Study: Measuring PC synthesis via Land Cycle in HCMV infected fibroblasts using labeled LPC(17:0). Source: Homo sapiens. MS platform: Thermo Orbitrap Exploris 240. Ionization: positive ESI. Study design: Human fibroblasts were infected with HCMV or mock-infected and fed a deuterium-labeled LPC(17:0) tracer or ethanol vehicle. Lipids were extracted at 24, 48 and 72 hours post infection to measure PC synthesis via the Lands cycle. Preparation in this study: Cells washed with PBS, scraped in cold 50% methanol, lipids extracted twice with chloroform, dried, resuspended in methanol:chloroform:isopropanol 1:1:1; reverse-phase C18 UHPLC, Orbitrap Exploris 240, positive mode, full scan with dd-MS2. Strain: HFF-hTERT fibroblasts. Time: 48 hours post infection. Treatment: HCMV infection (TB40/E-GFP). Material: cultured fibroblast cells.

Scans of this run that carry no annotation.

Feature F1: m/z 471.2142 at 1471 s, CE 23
TOP [above 50% of base peak]: 471.2148
HIGH [15-50%]: 158.8839 202.0895 228.9645 421.1600 444.3873
MID [4-15%]: 82.0922 85.8863 101.9203 113.0787

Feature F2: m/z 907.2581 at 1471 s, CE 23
TOP [above 50% of base peak]: 202.0895 272.8374 348.1655 429.0872

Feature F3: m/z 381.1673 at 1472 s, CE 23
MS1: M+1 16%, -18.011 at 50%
TOP [above 50% of base peak]: 381.1669
MID [4-15%]: 71.1037 99.9504 102.0575 213.2623 230.1750 314.7781

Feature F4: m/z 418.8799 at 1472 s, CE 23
TOP [above 50% of base peak]: 60.4173 62.4892 72.5943 75.8542 78.4184 86.4275 89.8987 97.3984 126.3583 126.4183

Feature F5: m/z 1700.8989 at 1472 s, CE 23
TOP [above 50% of base peak]: 155.0627 160.4733 176.3092 202.0894 212.3905 310.4343 589.2845 763.9594 1059.2671

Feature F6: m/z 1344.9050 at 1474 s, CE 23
TOP [above 50% of base peak]: 228.9690
HIGH [15-50%]: 142.8829 486.5944 866.1946 996.7628

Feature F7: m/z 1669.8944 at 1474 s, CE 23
TOP [above 50% of base peak]: 159.5296 202.0894 365.8143 521.1662 528.0123
HIGH [15-50%]: 509.3076

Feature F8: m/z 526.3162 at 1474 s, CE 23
TOP [above 50% of base peak]: 88.9780 120.8334 168.8457 187.1316 228.9586 236.9182

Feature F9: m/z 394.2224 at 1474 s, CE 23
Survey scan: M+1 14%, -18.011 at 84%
TOP [above 50% of base peak]: 57.9859 61.0830 61.9193 69.1012 92.0340 199.9129 228.9657 242.2763 262.0495

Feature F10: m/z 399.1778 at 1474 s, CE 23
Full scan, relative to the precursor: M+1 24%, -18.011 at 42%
TOP [above 50% of base peak]: 399.1779
MID [4-15%]: 228.9655
LOW [below 4%]: 59.9543 64.0224 68.0548 121.1309 165.0350 200.0992 200.9722 362.0215

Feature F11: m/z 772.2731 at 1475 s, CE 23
TOP [above 50% of base peak]: 111.8571 188.9342 250.2948 349.9361 364.8423 376.0741

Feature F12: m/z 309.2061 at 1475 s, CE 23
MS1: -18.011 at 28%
TOP [above 50% of base peak]: 54.9463 65.0742 70.0758 250.7973 304.9905
